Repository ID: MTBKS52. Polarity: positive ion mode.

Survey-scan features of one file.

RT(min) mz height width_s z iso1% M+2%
10.32 568.232 3.2e1 6 - - -
10.32 448.353 2.6e1 4 - - -
10.32 279.232 2.2e1 5 - - -
10.32 361.310 1.9e1 6 - - -
10.33 571.234 5.9e1 6 - - -
10.33 678.365 4.7e1 3 - - -
10.33 1377.692 2.4e1 5 - - -
10.33 286.119 1.5e1 6 - - -
10.33 461.287 1.4e1 3 - - -
10.33 813.200 1.1e1 5 - - -
10.33 1042.506 5.7e1 6 2 107 -
10.33 715.330 4.9e1 5 - - -
10.33 1406.650 4.0e1 4 1 107 -
10.33 1382.186 2.2e1 3 - - -
10.33 365.642 2.0e1 6 - - -
10.33 479.294 1.5e1 4 - - -
10.33 1409.676 1.2e1 4 - - -
10.34 243.211 6.0e1 4 - - -
10.34 708.400 5.4e1 5 - - -
10.34 1375.716 5.3e1 2 - - -
10.34 1370.753 5.0e1 4 - - -
10.34 722.426 3.0e1 4 - - -
10.34 285.114 2.3e1 5 - - -
10.34 309.205 2.1e1 5 - - -
10.34 756.415 1.2e1 3 - - -
10.35 569.231 4.4e1 7 - - -
10.35 615.292 2.9e1 4 - - -
10.35 573.235 2.1e1 5 - - -
10.35 633.270 2.0e1 4 - - -
10.38 140.993 1.1e1 4 - - -
10.39 151.094 2.3e1 6 - - -
10.39 169.973 1.5e1 6 - - -
10.39 113.014 1.2e1 4 - - -
10.40 376.310 5.9e1 5 - - -
10.40 341.269 3.8e1 6 - - -
10.40 182.978 1.7e1 7 - - -
10.41 141.962 5.8e1 12 - - -
10.41 376.302 4.4e1 5 - - -
10.41 391.324 4.0e1 7 - - -
10.41 425.280 1.7e1 4 - - -
10.42 405.346 3.1e1 3 - - -
10.42 397.226 1.2e1 4 - - -
10.43 420.337 2.8e1 5 - - -
10.43 448.365 2.5e1 6 - - -
10.43 111.979 1.6e1 5 - - -
10.44 128.952 4.3e1 37 - - -
10.44 100.507 2.4e1 5 - - -
10.44 135.115 1.6e1 3 - - -
10.44 112.962 1.3e1 8 - - -
10.47 115.963 2.2e1 10 - - -
10.47 434.340 1.9e1 2 - - -
10.48 191.174 1.8e1 4 - - -
10.48 112.515 1.2e1 5 - - -
10.49 240.100 2.2e1 4 - - -
10.49 213.152 1.9e1 3 - - -
10.49 1048.489 1.2e1 3 - - -
10.49 337.256 1.1e1 4 - - -
10.49 452.234 4.4e1 3 - - -
10.49 181.122 2.6e1 3 - - -
10.49 516.304 1.7e1 3 - - -
10.50 130.968 3.5e1 16 - - -
10.50 112.520 1.2e1 5 - - -
10.51 520.675 1.5e1 6 - - -
10.51 130.008 1.2e1 10 - - -
10.52 412.203 2.6e1 5 - - -
10.53 113.964 4.9e1 18 1 12 -
10.53 253.214 1.3e1 4 - - -
10.55 113.016 1.6e1 6 - - -
10.55 154.995 1.4e1 6 - - -
10.55 140.998 1.4e1 5 - - -
10.56 460.272 5.0e1 3 - - -
10.58 366.147 5.0e1 4 2 41 -
10.59 715.316 4.7e1 6 1 66 -
10.59 1408.653 1.8e1 4 - - -
10.59 365.650 1.2e1 5 - - -
10.60 1042.993 3.6e1 5 2 175 -
10.60 571.237 3.4e1 5 - - -
10.60 728.279 3.0e1 4 - - -
10.60 286.124 2.9e1 3 - - -
10.60 1354.733 2.7e1 4 - - -
10.60 703.814 2.2e1 5 - - -
10.60 730.762 1.9e1 4 - - -
10.60 1030.987 1.1e1 5 - - -
10.60 243.211 6.2e1 7 - - -
10.60 1375.706 5.1e1 3 - - -
10.60 1042.513 4.3e1 5 - - -
10.60 1406.648 3.1e1 5 - - -
10.60 633.283 2.3e1 4 - - -
10.60 568.226 2.2e1 3 - - -
10.60 471.085 1.6e1 4 - - -
10.60 1069.446 1.2e1 3 - - -
10.61 336.265 7.0e1 5 - - -
10.61 577.274 5.0e1 5 - - -
10.61 516.322 3.6e1 5 - - -
10.61 285.119 2.7e1 4 - - -
10.61 368.651 2.4e1 3 - - -
10.61 673.308 2.3e1 4 - - -
10.61 309.208 2.3e1 4 - - -
10.61 779.277 2.0e1 5 - - -
10.61 279.228 2.0e1 3 - - -
